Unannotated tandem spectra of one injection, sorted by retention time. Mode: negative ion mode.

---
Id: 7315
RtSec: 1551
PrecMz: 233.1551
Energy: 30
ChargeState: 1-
Mz: [83.0507, 233.1551]
ab: [2, 100]

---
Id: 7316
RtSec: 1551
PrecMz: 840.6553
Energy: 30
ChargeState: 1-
Mz: [140.0128, 196.0388, 267.2330, 281.2487, 282.2521, 295.2648, 379.3585, 393.3745]
ab: [5, 3, 14, 100, 3, 3, 27, 6]

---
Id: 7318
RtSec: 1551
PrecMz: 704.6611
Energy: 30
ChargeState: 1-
Mz: [111.0075, 112.9548, 148.9641, 149.9546, 163.0155, 179.9440, 636.3395]
ab: [95, 94, 80, 81, 97, 83, 100]

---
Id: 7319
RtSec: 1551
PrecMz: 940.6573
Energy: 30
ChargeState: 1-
Mz: [72.9263, 85.0300, 112.9866, 128.9608, 129.9767, 152.9968, 165.8676, 216.0420, 325.8418, 339.9303, 389.7144, 400.7463, 414.2838, 451.3877, 503.3491, 538.0193, 595.9874, 839.8582]
ab: [9, 9, 35, 100, 15, 12, 10, 9, 9, 9, 11, 9, 9, 11, 11, 10, 10, 10]

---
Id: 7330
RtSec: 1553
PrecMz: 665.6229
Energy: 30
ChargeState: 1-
Mz: [58.0630, 376.9308, 412.8905, 528.7555, 609.3813, 637.1548]
ab: [91, 99, 89, 94, 100, 86]

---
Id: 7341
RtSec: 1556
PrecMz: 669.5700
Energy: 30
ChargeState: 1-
Mz: [57.0343, 106.1284, 150.0384, 336.1455, 355.7851, 384.1237]
ab: [77, 94, 99, 87, 89, 100]

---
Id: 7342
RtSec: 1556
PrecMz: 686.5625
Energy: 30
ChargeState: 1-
Mz: [61.9883, 70.0978, 70.0994, 98.8674, 129.8976, 251.0907, 448.9544]
ab: [100, 3, 6, 3, 2, 2, 2]

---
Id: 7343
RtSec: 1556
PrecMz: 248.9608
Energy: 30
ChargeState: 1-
Mz: [103.9213, 112.9867, 154.9746, 228.9900]
ab: [3, 100, 3, 3]

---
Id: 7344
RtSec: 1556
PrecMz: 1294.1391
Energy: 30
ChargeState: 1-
Mz: [94.0946, 108.0279, 328.1518, 427.8120, 428.0343, 436.0469, 490.7600, 501.5921, 532.3209, 608.9393, 715.9249, 764.8326, 906.5427, 949.7550, 1024.7745, 1081.0645, 1089.2500]
ab: [82, 79, 87, 95, 87, 90, 88, 87, 95, 89, 100, 93, 99, 93, 97, 93, 93]

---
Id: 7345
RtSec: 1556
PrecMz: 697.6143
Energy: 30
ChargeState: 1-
Mz: [61.9883]
ab: [100]

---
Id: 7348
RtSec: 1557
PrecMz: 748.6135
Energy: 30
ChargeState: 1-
Mz: [68.9958, 112.9867, 114.1070, 122.0118, 196.9140, 210.8327, 217.1746, 222.2164, 245.9699, 293.7282, 321.7815, 345.9924, 409.9330, 636.5359, 668.0561, 703.1484]
ab: [30, 100, 3, 3, 3, 3, 3, 3, 4, 3, 4, 4, 4, 4, 3, 3]

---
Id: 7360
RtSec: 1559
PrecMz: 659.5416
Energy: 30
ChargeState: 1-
Mz: [71.0653, 71.0672, 79.0766, 87.0096, 93.0942, 98.9401, 107.1210, 224.1398, 225.7740, 289.1956, 313.1703, 364.8740, 420.9744, 450.0349, 459.7955, 472.3272, 606.5008]
ab: [100, 56, 61, 74, 69, 57, 66, 70, 62, 70, 67, 77, 66, 64, 63, 76, 77]

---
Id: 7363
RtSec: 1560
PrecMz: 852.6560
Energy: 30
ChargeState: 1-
Mz: [69.9037, 69.9054, 97.0202, 111.0276, 115.1513, 140.0130, 150.9173, 255.2331, 269.9757, 305.2490, 311.2336, 318.0116, 347.0658, 367.3587, 467.8637, 577.2275, 586.1458, 808.6801]
ab: [5, 12, 2, 2, 3, 4, 2, 3, 3, 100, 3, 3, 3, 25, 3, 3, 3, 3]

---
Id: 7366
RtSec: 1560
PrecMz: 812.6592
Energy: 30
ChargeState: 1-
Mz: [59.9148, 138.0718, 169.8785, 176.9988, 203.1747, 216.2111, 281.2489, 365.3430, 387.9554, 464.3170, 553.1603, 576.6912, 585.0452, 609.7148, 613.4521, 663.2031, 669.9412, 672.7315]
ab: [3, 3, 3, 4, 3, 3, 100, 58, 3, 4, 4, 4, 4, 4, 4, 4, 4, 3]

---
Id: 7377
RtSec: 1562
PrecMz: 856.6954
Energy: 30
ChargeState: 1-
Mz: [60.0788, 61.9743, 79.9002, 89.0251, 101.0255, 213.1698, 313.9481, 590.6050, 725.1627]
ab: [73, 61, 65, 83, 95, 85, 90, 78, 100]

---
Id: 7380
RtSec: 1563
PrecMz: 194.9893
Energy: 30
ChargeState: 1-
Mz: [130.9935, 194.9902]
ab: [100, 2]

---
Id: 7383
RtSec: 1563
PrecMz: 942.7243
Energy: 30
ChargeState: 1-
Mz: [69.9035, 112.9867, 168.0439, 224.0698, 255.2333, 281.2487, 282.2517, 309.2798, 393.3742, 394.3782, 419.3905, 618.4539]
ab: [5, 20, 4, 4, 4, 100, 4, 6, 49, 4, 2, 2]

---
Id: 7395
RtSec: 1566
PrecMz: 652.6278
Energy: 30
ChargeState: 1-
Mz: [57.0101, 59.0723, 67.0289, 75.9709, 101.1035, 106.0136, 130.8763, 181.8538, 298.1159, 491.7476, 611.9744]
ab: [78, 86, 82, 90, 86, 80, 100, 89, 97, 100, 100]

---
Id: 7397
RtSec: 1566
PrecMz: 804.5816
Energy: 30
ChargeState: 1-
Mz: [69.9437, 84.9391, 203.7900, 255.2329, 281.2485, 307.7106, 357.7542, 389.4490, 464.8492, 598.2358, 603.3827, 784.0497]
ab: [9, 10, 10, 75, 100, 12, 10, 11, 11, 11, 12, 11]

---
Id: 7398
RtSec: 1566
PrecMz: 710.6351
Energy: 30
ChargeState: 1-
Mz: [51.9379, 77.0492, 102.8857, 152.0213, 152.9739, 186.8357, 266.2487, 282.7721, 383.3552, 408.3850, 451.2645, 664.6254]
ab: [9, 9, 9, 11, 10, 11, 11, 11, 14, 21, 11, 100]

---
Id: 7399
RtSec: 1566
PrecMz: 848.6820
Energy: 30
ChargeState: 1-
Mz: [227.2021, 255.2332, 256.2364, 550.4235]
ab: [6, 100, 6, 7]

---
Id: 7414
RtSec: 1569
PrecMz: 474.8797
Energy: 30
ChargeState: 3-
Mz: [100.0395, 112.9868, 127.7471, 139.1438, 216.7825, 255.7774, 331.2897, 528.0995, 614.6124, 646.0893, 734.9775, 778.5917, 844.3171, 1140.2355]
ab: [58, 100, 53, 57, 55, 60, 62, 55, 62, 61, 62, 57, 60, 72]

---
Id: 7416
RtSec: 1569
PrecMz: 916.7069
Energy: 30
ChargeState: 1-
Mz: [112.9867, 168.0439, 227.2018, 255.2331, 256.2361, 393.3743, 394.3768]
ab: [13, 3, 3, 100, 5, 47, 3]

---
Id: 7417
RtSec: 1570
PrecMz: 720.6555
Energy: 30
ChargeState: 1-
Mz: [91.9584, 263.2381, 274.3150, 353.2673, 418.4051, 447.2179, 496.4605, 558.5616, 566.7161, 590.8508, 650.9506, 674.6481]
ab: [16, 20, 17, 20, 100, 18, 19, 20, 19, 18, 23, 35]

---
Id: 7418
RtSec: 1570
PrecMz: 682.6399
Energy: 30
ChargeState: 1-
Mz: [65.0662, 79.0733, 266.0591, 267.2326, 298.2623, 385.2233, 387.7889, 409.6672, 431.7890, 675.3652]
ab: [72, 79, 76, 100, 80, 89, 86, 84, 94, 88]

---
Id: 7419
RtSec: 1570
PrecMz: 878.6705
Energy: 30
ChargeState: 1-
Mz: [61.9881, 73.9982, 78.9594, 94.9808, 136.8884, 140.0125, 196.0378, 331.2647, 332.2693, 342.8657, 367.3584, 379.1075, 537.2838, 790.5580]
ab: [2, 2, 2, 2, 2, 4, 3, 100, 3, 3, 45, 3, 2, 2]

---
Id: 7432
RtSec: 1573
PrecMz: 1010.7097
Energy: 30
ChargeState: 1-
Mz: [71.0659, 73.0184, 109.8561, 112.9868, 149.8371, 153.0231, 168.0437, 179.9329, 184.7960, 281.2489, 304.9167, 471.4172, 504.0391, 568.6752, 667.5190, 668.5190, 809.9897]
ab: [6, 3, 3, 100, 4, 3, 7, 3, 3, 16, 4, 3, 4, 4, 6, 8, 3]

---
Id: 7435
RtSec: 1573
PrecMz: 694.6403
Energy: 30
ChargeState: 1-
Mz: [53.9974, 58.9614, 273.1310, 349.3477, 392.3903, 445.3874, 484.6765, 564.9041, 640.5486, 648.6306]
ab: [22, 20, 23, 27, 100, 25, 22, 25, 23, 40]

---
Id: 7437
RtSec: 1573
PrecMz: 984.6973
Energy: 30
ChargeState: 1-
Mz: [103.1407, 112.9867, 134.0054, 180.9080, 255.2334, 306.8308, 685.2974, 732.6558]
ab: [2, 100, 2, 2, 3, 2, 2, 2]

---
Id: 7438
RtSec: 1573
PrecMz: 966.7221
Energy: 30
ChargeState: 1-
Mz: [168.0441, 218.8856, 224.0697, 227.7360, 259.2431, 303.2332, 395.3900, 482.8341, 620.4685, 859.5545]
ab: [3, 2, 3, 3, 4, 100, 47, 2, 3, 2]

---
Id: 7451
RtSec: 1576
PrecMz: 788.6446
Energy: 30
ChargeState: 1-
Mz: [68.9958, 112.9867, 255.2329, 281.2491, 337.3125, 338.3151, 622.9544]
ab: [34, 100, 4, 3, 3, 8, 2]

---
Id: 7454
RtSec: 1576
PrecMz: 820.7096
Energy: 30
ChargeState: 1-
Mz: [63.9870, 69.0179, 69.0230, 69.0250, 82.0998, 87.0094, 126.9143, 127.0411, 134.0128, 144.9927, 145.0515, 255.2338, 356.3961, 391.1013, 482.3516, 507.1197, 529.8757, 693.1603]
ab: [7, 7, 51, 29, 7, 100, 7, 41, 7, 61, 92, 8, 8, 8, 8, 8, 7, 7]

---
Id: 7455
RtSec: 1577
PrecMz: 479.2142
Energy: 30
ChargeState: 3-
Mz: [121.6079, 146.3116, 147.6609, 148.1659, 162.9830, 192.9767, 254.8231, 267.5918, 307.8279, 325.1033, 564.5614, 609.8976, 649.6045, 752.3821, 761.1241, 1285.9446, 1302.9459, 1323.2609]
ab: [72, 80, 74, 83, 81, 90, 81, 86, 84, 77, 79, 79, 95, 87, 87, 100, 91, 92]

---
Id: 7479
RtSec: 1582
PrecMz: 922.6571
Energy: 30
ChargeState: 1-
Mz: [140.0127, 281.2487, 282.2520, 393.3740]
ab: [3, 100, 4, 25]

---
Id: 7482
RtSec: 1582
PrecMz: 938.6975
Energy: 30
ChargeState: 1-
Mz: [112.9867, 121.8871, 279.2332, 281.2484, 393.3746, 433.6687, 469.2882, 592.5450, 656.1526, 784.7227]
ab: [100, 4, 4, 37, 17, 4, 3, 4, 3, 5]

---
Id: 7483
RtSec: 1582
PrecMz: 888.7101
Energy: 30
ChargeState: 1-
Mz: [61.9882, 255.2332, 379.3579, 446.0590, 590.4568, 718.3022, 758.5593, 769.4002, 777.0308]
ab: [37, 100, 4, 3, 6, 3, 3, 4, 4]

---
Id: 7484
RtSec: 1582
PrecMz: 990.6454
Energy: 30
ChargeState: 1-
Mz: [76.9552, 86.0216, 112.9867, 200.2296, 211.8561, 281.2487, 282.2524, 333.7381, 393.3746, 417.8402, 492.4790, 771.5499, 854.6629]
ab: [2, 2, 4, 2, 2, 100, 3, 2, 30, 2, 2, 2, 2]

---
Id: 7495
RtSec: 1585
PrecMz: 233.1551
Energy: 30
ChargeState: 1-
Mz: [70.1002, 83.0508, 233.1550]
ab: [1, 2, 100]

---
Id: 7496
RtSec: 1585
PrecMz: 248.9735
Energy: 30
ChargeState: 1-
Mz: [103.9213, 112.9867, 228.9900, 248.9734]
ab: [2, 46, 2, 100]

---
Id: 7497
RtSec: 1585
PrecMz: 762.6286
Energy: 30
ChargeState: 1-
Mz: [68.9958, 112.9867]
ab: [28, 100]

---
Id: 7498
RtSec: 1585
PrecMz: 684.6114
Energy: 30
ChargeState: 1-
Mz: [51.0818, 57.0433, 75.0214, 282.9153, 299.2620, 305.7494, 352.2349, 410.1983, 491.4433, 588.8561, 605.8807]
ab: [73, 78, 73, 87, 82, 77, 78, 87, 83, 100, 86]

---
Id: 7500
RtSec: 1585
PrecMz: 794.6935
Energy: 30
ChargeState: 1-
Mz: [63.9516, 87.0094, 92.9300, 127.0411, 144.9926, 145.0515, 239.8059, 240.9218, 242.7725, 254.2148, 254.7417, 260.8427, 357.1612, 405.1386, 479.0690, 622.7453, 751.7503]
ab: [5, 86, 6, 32, 65, 100, 5, 6, 6, 6, 5, 6, 5, 5, 6, 7, 6]

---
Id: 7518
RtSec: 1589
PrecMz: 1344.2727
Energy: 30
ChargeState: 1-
Mz: [227.9169, 237.2221, 263.2381, 349.3480, 366.3752, 367.3591, 392.3903, 408.3851, 600.6094, 616.6073, 618.6216, 648.6325, 648.6893, 649.6360]
ab: [2, 8, 15, 9, 11, 8, 42, 6, 5, 5, 15, 100, 2, 9]

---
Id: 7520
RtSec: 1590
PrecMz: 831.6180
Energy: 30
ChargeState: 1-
Mz: [89.0725, 112.9867, 113.0620, 166.1117, 220.2014, 281.2493, 282.2520, 283.2546, 331.2414, 367.3572, 368.3615, 369.3651, 393.3793, 800.7094]
ab: [12, 94, 12, 11, 12, 100, 93, 76, 13, 20, 24, 28, 11, 15]

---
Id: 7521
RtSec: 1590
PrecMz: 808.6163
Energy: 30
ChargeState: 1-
Mz: [57.0343, 97.0669, 98.8856, 101.0253, 105.1308, 115.9217, 158.9760, 159.0670, 172.7914, 195.8474, 420.4670, 533.1422]
ab: [5, 28, 2, 12, 2, 100, 35, 14, 2, 2, 2, 2]

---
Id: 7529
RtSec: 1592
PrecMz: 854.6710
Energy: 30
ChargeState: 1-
Mz: [59.9652, 75.8966, 131.9130, 167.0776, 281.2488, 322.1988, 353.7578, 393.3737, 464.5398, 471.3050, 499.0229, 560.7839, 585.0824, 628.5571]
ab: [2, 3, 4, 3, 100, 3, 3, 28, 3, 3, 3, 3, 3, 4]

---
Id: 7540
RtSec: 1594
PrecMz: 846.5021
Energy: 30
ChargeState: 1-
Mz: [77.9518, 145.0679, 152.8334, 226.2720, 301.2679, 332.2999, 477.1642, 722.6080]
ab: [62, 61, 70, 78, 62, 69, 70, 100]

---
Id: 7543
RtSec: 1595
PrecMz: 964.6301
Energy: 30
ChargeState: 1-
Mz: [112.9867, 281.2487, 282.2516, 367.3585, 564.4051, 828.6537]
ab: [3, 100, 5, 34, 6, 3]

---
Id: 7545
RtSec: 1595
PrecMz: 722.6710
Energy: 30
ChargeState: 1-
Mz: [72.0974, 101.0683, 105.1164, 169.9099, 173.1043, 185.8177, 363.9054, 418.4064, 427.9676]
ab: [88, 70, 73, 84, 78, 78, 79, 94, 100]

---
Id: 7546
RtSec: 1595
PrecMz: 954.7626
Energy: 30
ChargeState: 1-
Mz: [71.9254, 103.0484, 112.9867, 143.9998, 253.2173, 255.2333, 281.2488, 282.2523, 302.9364, 416.3380, 596.0612, 711.2633, 886.6267, 912.2953]
ab: [4, 4, 19, 4, 31, 39, 100, 6, 4, 5, 4, 5, 4, 4]

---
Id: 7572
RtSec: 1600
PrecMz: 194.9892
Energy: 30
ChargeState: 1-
Mz: [92.9298, 130.9935, 131.9968, 194.9903]
ab: [2, 100, 2, 2]

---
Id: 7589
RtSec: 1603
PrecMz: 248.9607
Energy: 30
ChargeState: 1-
Mz: [103.9211, 112.9867, 154.9747, 228.9900]
ab: [3, 100, 5, 3]

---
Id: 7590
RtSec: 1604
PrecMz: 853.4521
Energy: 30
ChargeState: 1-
Mz: [61.9882]
ab: [100]

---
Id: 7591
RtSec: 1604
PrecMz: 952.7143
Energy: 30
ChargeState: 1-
Mz: [112.9867, 115.9217, 116.9218]
ab: [100, 10, 2]

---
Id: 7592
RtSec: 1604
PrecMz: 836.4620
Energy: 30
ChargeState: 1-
Mz: [75.0819, 78.9509, 147.1333, 191.8803, 206.0603, 355.8557, 401.0116, 404.9106, 485.0219, 513.8087, 686.9679, 778.1611]
ab: [81, 81, 75, 71, 94, 80, 82, 100, 80, 81, 79, 88]

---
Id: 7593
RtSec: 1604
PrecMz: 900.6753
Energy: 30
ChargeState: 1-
Mz: [63.9999, 78.9594, 96.9705, 152.9967, 238.1805, 274.2250, 281.2488, 309.2802, 365.3430, 378.9533, 393.3743, 395.3900, 531.3815, 549.3920, 626.2108, 730.3052, 761.4060]
ab: [2, 29, 4, 59, 3, 2, 32, 3, 11, 2, 36, 100, 19, 5, 3, 3, 3]

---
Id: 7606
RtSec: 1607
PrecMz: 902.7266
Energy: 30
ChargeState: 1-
Mz: [255.2332, 393.3740, 586.4595, 604.4724]
ab: [100, 30, 4, 6]

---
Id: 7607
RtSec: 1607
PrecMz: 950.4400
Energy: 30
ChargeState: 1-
Mz: [93.9085, 115.9217, 116.9296, 158.9763, 541.3788, 607.5404, 777.7866]
ab: [2, 100, 3, 17, 3, 2, 2]

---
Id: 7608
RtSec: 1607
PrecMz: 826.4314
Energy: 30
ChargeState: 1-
Mz: [81.9180, 538.7938, 604.6464, 630.5182, 723.3668]
ab: [82, 100, 95, 79, 83]

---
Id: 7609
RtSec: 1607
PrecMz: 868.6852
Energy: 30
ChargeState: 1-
Mz: [87.1128, 140.0125, 150.9456, 211.9771, 272.2873, 276.8891, 281.2487, 295.2646, 387.3551, 407.3891, 441.9481, 605.3577, 690.2944, 760.5853, 763.7942, 777.1702]
ab: [3, 4, 2, 2, 3, 2, 100, 12, 3, 37, 3, 3, 3, 3, 3, 3]

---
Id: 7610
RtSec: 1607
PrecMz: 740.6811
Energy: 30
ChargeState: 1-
Mz: [61.9882, 62.9951, 63.0074, 107.9720, 134.1286, 243.9149, 305.3099, 380.8784, 450.4336, 490.4470, 628.9749, 638.9651, 694.6737]
ab: [100, 44, 48, 44, 45, 48, 51, 52, 73, 44, 49, 52, 57]

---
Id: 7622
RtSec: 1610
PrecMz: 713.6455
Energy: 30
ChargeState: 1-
Mz: [61.9882, 78.0495, 123.0086, 139.8911, 217.1081, 339.3074, 467.3760, 548.3746]
ab: [100, 7, 6, 6, 6, 6, 7, 7]

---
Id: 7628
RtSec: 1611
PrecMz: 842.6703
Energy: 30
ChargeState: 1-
Mz: [65.0022, 96.0586, 101.1391, 140.0125, 255.2330, 267.2327, 281.2489, 282.2517, 295.2639, 367.3578, 381.3748, 393.3733, 527.8954, 591.2383, 713.3839, 734.2557]
ab: [3, 3, 3, 4, 13, 13, 100, 5, 25, 5, 32, 7, 4, 4, 4, 4]

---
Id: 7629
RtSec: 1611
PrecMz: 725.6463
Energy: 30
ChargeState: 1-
Mz: [61.9882]
ab: [100]

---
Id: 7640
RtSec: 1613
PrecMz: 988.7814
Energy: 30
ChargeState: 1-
Mz: [70.0187, 108.9616, 154.0067, 156.8213, 260.9826, 303.2331, 388.4480, 454.4957, 479.4854, 637.9819, 655.4340, 702.5486]
ab: [13, 12, 12, 12, 13, 100, 14, 15, 16, 16, 16, 16]

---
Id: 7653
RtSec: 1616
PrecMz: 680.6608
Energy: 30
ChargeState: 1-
Mz: [62.0454, 134.8192, 234.8112, 267.9747, 366.3731, 466.9947]
ab: [88, 81, 76, 96, 100, 100]

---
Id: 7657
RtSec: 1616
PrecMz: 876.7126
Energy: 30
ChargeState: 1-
Mz: [255.2331, 256.2363, 578.4599]
ab: [100, 2, 4]

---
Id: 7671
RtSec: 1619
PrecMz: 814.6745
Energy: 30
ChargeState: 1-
Mz: [87.0212, 153.1982, 255.2329, 262.8286, 281.2489, 365.3428, 367.3575, 393.3745, 404.9886, 429.4490, 438.2996, 445.7728, 466.3301, 487.7585, 587.3588, 699.4509, 705.2217, 797.6052]
ab: [3, 3, 4, 3, 13, 52, 3, 100, 3, 3, 12, 3, 4, 3, 3, 3, 3, 3]

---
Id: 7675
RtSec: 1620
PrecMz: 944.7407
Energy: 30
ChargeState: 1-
Mz: [112.9868, 168.0440, 168.9901, 224.0700, 227.7489, 255.2331, 256.2365, 281.2487, 283.2639, 354.3748, 393.3744, 395.3899, 421.4057, 422.4095]
ab: [16, 3, 4, 4, 2, 100, 3, 47, 11, 2, 17, 22, 94, 3]

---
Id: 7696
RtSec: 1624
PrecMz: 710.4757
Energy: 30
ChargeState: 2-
Mz: [99.4356, 126.8051, 140.4023, 152.9967, 155.9098, 243.7953, 253.2177, 277.2170, 279.2331, 280.2361, 305.2489, 344.8281, 660.7701, 664.6634, 823.9760, 898.1531, 1344.4438, 1391.6580]
ab: [4, 4, 4, 16, 4, 4, 57, 5, 100, 9, 8, 5, 4, 6, 4, 5, 5, 5]

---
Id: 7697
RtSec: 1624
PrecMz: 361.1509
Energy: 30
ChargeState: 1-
Mz: [52.9519, 61.9882, 87.0093, 99.0462, 99.8815, 112.9868, 131.9393, 200.2561, 223.0273]
ab: [39, 48, 75, 100, 44, 55, 41, 42, 44]

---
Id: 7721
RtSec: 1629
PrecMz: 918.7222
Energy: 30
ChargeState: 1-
Mz: [168.0438, 224.0699, 255.2332, 256.2365, 395.3900, 396.3937]
ab: [3, 2, 100, 3, 56, 3]

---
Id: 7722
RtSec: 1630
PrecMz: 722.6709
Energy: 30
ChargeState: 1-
Mz: [70.9581, 237.2226, 237.8708, 263.2379, 279.2326, 324.9995, 375.6656, 377.3787, 394.4059, 395.3888, 407.0888, 420.4213, 436.4153, 643.5038, 644.6386, 646.6540, 676.6660, 692.2072]
ab: [4, 38, 5, 23, 7, 4, 4, 20, 22, 8, 5, 100, 6, 4, 5, 9, 47, 4]

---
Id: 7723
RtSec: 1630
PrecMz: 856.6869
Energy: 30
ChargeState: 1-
Mz: [140.0128, 281.2487, 282.2520, 309.2800, 393.3739, 395.3899, 396.3932]
ab: [4, 100, 5, 4, 3, 31, 2]

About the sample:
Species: Homo sapiens
Instrument: Thermo Q Exactive Orbitrap
Strain: MiaPaCa-2
Material: pancreatic cancer cells
Extract: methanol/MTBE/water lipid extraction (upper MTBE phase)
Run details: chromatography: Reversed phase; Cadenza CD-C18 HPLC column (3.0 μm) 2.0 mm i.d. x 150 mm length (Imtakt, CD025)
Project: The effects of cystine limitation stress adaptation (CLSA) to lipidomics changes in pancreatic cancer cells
